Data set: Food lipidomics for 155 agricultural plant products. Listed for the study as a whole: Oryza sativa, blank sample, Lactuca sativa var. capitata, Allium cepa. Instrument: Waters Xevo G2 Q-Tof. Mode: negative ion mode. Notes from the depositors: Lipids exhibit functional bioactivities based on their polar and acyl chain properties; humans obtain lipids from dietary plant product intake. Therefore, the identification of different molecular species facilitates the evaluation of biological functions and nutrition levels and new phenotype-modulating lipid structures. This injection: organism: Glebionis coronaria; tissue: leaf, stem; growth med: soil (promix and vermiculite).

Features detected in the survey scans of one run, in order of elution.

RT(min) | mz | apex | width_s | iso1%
0.06 | 162.837 | 8.1e2 | 1 | -
0.11 | 132.866 | 6.7e2 | 4 | -
0.18 | 210.950 | 7.3e2 | 8 | -
0.18 | 178.840 | 1.1e3 | 4 | -
0.23 | 146.965 | 2.2e3 | 5 | -
0.25 | 294.097 | 3.9e3 | 7 | -
0.25 | 162.938 | 1.1e3 | 5 | -
0.25 | 431.195 | 9.7e2 | 7 | -
0.27 | 340.102 | 2.6e4 | 6 | 22
0.27 | 173.008 | 1.7e4 | 5 | -
0.27 | 161.045 | 1.0e4 | 6 | 6
0.27 | 142.997 | 8.1e3 | 6 | 10
0.27 | 112.987 | 6.1e3 | 5 | -
0.27 | 188.056 | 5.5e3 | 6 | -
0.27 | 347.025 | 2.7e3 | 5 | -
0.27 | 468.116 | 2.6e3 | 6 | -
0.27 | 129.018 | 2.3e3 | 6 | -
0.27 | 175.024 | 1.2e3 | 5 | -
0.27 | 113.023 | 1.1e3 | 5 | -
0.27 | 111.007 | 1.1e3 | 5 | -
0.27 | 101.025 | 8.6e2 | 5 | -
0.30 | 357.094 | 1.9e3 | 6 | -
0.30 | 219.051 | 1.8e3 | 6 | -
0.30 | 137.024 | 1.2e3 | 5 | -
0.30 | 193.051 | 8.8e2 | 6 | -
0.32 | 117.019 | 3.9e3 | 6 | -
0.32 | 167.032 | 9.2e2 | 7 | -
0.34 | 330.075 | 2.9e3 | 5 | -
0.35 | 167.036 | 1.1e3 | 7 | -
0.35 | 180.840 | 8.6e2 | 4 | -
0.35 | 315.051 | 1.2e3 | 4 | -
0.36 | 359.080 | 1.1e3 | 6 | -
0.36 | 418.966 | 8.0e2 | 2 | -
0.38 | 176.844 | 1.1e3 | 7 | -
0.38 | 329.067 | 5.6e3 | 9 | -
0.39 | 227.129 | 4.7e3 | 8 | -
0.39 | 183.139 | 1.7e3 | 8 | -
0.39 | 165.129 | 8.1e2 | 8 | -
0.40 | 132.868 | 6.8e2 | 5 | -
0.41 | 190.930 | 8.4e2 | 2 | -
